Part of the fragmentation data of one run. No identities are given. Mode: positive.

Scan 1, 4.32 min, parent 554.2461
116.1013 9
235.0935 9
310.1174 10
356.2799 10
356.3250 10
357.0871 11
518.2194 19
536.2320 48
537.2412 16
554.2469 100

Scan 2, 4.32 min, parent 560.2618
132.1136 8
134.9733 8
144.0652 8
150.0134 7
151.0865 9
202.1205 8
278.1385 8
297.3179 8
558.2359 9
560.2568 100

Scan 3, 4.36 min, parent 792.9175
126.0317 12
312.8853 12
462.2662 19
462.3767 14
463.2692 23
480.2752 100
481.2810 37
483.2776 12
500.3560 14
538.2805 39

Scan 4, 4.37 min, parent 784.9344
126.0296 29
462.2643 30
480.2755 95
481.2764 38
498.2850 37
499.2849 19
516.2971 15
538.2802 100
539.2822 43
540.2782 28

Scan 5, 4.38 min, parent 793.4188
126.0317 16
462.2667 42
463.2755 12
480.2762 100
481.2771 70
481.3175 14
482.2719 12
498.2857 31
538.2784 56
539.2803 34

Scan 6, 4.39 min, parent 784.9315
462.2658 14
480.2744 100
480.3505 9
481.2810 28
498.2885 10
516.2987 12
517.2966 11
538.2810 54
539.2874 16
540.2787 9

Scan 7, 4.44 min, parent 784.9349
462.2644 23
478.2633 12
480.2773 100
481.2773 31
482.2755 11
498.2875 24
516.2953 22
520.2750 12
538.2786 98
539.2833 31

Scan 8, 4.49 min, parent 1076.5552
294.9746 22
480.2803 38
514.2737 23
532.2855 28
538.2828 42
538.3803 28
558.2452 23
560.2603 100
561.2628 25
886.5472 23

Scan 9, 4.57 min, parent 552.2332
139.0962 15
154.0597 13
363.0654 13
422.7313 12
425.1297 14
460.2463 12
496.2799 14
499.2095 14
534.2349 16
552.2285 100

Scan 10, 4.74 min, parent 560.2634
114.8538 16
122.0765 19
126.0281 16
237.1734 19
300.1314 17
345.1494 16
525.2195 16
554.2405 18
558.2426 31
560.2604 100

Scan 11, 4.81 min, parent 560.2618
126.0326 11
139.0844 10
311.2384 11
413.2822 13
462.2695 17
463.2723 14
524.2449 14
554.2421 25
557.2408 11
560.2629 100

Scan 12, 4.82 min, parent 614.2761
263.1591 22
337.2535 41
338.2585 36
462.2667 100
463.2700 27
480.2711 32
536.2261 21
554.2422 47
556.2442 22
572.2316 21

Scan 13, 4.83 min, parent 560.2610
148.0091 11
148.0696 10
168.1004 10
185.0961 19
242.1586 11
404.7556 12
506.2423 11
534.1864 10
536.2400 12
560.2625 100

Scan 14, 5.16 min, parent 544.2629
113.9737 13
120.0863 16
150.9766 15
227.1102 16
344.9022 12
353.1165 13
376.1154 13
468.1438 12
512.1951 13
544.2692 100

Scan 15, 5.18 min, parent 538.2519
148.0073 25
268.0508 14
324.2487 16
375.1290 13
504.2644 13
505.2850 16
520.2316 26
530.2748 13
536.2397 18
538.2455 100

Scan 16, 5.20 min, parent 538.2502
282.0973 12
295.1964 12
304.0874 14
337.1165 11
358.2109 12
487.2678 16
502.2278 23
511.7361 12
520.2423 16
538.2489 100

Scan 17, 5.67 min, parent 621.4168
169.0114 11
175.1360 11
199.1788 11
225.0747 13
270.9747 11
371.8368 11
411.2039 14
415.1434 14
507.0523 13
621.4171 100

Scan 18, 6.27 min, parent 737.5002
270.1117 15
318.8629 12
324.1200 15
437.2360 13
617.7808 12
622.2850 12
636.0765 12
693.1829 12
708.9673 12
737.5010 100

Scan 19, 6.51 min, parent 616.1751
125.1039 14
137.0503 14
141.0677 16
279.1240 15
282.2770 14
283.2773 16
337.2299 22
557.1608 45
558.1623 38
616.1772 100

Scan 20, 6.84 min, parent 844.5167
104.1164 15
184.0761 64
185.0800 20
429.1929 15
439.9710 18
460.2448 17
460.3572 17
518.3217 100
519.3221 19
594.9421 16

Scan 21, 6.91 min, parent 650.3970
86.1064 15
104.1132 15
184.0765 100
337.2007 15
364.2609 22
391.4775 15
455.0967 16
465.4297 15
526.1132 16
650.4013 15

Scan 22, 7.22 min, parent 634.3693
137.0642 16
142.0278 15
184.0768 100
211.1086 13
335.2616 13
339.2896 28
340.2895 23
371.1645 14
493.3569 15
495.3646 14

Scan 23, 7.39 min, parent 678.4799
86.1101 13
176.0713 14
184.0762 100
186.0820 15
286.0105 14
292.2329 20
341.3317 15
452.3785 14
661.4654 17
676.4156 22

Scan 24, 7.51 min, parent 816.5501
128.0962 12
184.0741 47
370.3703 12
427.4815 11
459.1980 11
537.3895 100
538.4019 54
539.3925 14
546.3553 18
766.1044 16

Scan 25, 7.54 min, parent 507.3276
142.0656 12
183.0439 11
259.1118 13
316.0366 14
341.2056 12
371.2391 16
385.1395 14
447.2978 11
460.3103 11
507.3289 100

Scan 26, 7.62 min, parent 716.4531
184.0766 100
198.9939 15
259.1377 15
289.1219 14
323.2548 15
339.3018 15
455.3557 14
621.3289 14
655.3621 14
714.4247 16

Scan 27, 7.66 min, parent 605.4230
81.0948 15
86.1045 16
95.0917 17
100.0129 15
184.0782 21
235.1999 14
318.6567 14
321.2025 24
400.2092 16
605.4182 100

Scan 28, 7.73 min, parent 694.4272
95.0551 13
184.0764 100
224.1039 10
226.1260 9
249.0716 9
323.1585 12
341.3075 9
365.2358 11
439.3383 19
694.4277 27

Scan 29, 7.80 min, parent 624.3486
99.0571 19
184.0772 70
215.0875 20
321.2401 19
342.3191 17
366.2996 19
421.3020 16
439.3408 100
440.3470 25
622.0184 29

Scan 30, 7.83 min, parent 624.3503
86.1027 26
184.0769 100
321.2398 19
420.8780 16
439.3391 45
440.3420 27
442.3593 14
484.3783 16
622.0270 18
622.4033 15

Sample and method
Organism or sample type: Mus musculus
Acquired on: maXis
Study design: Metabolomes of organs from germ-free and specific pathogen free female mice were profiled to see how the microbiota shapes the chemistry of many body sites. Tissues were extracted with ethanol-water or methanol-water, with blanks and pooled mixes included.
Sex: female
Genotype: germ free
Health: healthy
Method: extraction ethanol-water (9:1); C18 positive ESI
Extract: ethanol-water (9:1)
Project: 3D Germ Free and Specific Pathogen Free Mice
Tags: mouse
